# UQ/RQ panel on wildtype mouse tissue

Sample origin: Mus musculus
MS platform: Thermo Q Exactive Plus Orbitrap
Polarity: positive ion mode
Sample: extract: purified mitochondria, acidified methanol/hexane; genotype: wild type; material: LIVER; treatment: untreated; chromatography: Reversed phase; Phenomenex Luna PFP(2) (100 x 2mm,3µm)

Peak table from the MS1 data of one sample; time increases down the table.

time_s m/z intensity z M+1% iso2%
382 910.7 3.2e4 - - -
382 887.7 2.1e4 - - -
382 856.8 1.6e4 - - -
382 762.8 1.6e4 1 42 -
382 809.6 1.5e4 - - -
382 693.6 1.5e4 - - -
382 739.7 1.4e4 1 49 -
382 890.8 1.4e4 - - -
382 601.5 4.4e4 1 36 -
382 734.7 2.4e4 1 68 -
382 881.8 1.8e4 - - -
382 704.5 1.8e4 - - -
383 652.6 1.9e4 - - -
383 698.7 1.6e4 - - -
384 603.5 7.6e4 - - -
384 670.5 2.8e4 - - -
384 902.8 2.2e4 - - -
384 631.6 1.8e4 - - -
384 935.7 7.7e4 1 55 -
384 820.7 7.3e4 1 53 -
384 825.7 6.9e4 1 64 22
384 611.6 4.5e4 - - -
384 938.7 2.6e4 - - -
384 855.8 2.6e4 - - -
385 841.7 6.9e4 1 57 -
385 943.7 4.8e4 - - -
385 632.6 3.7e4 - - -
385 698.7 2.2e4 - - -
385 625.5 2.2e4 - - -
385 650.4 1.8e4 - - -
385 619.4 1.5e4 - - -
385 910.7 3.3e4 - - -
386 612.6 6.8e4 - - -
386 821.7 4.2e4 1 53 23
386 609.6 1.7e4 - - -
386 815.6 1.4e4 - - -
386 717.7 1.4e4 - - -
387 636.6 3.7e4 - - -
387 702.5 2.9e4 - - -
387 938.7 2.6e4 - - -
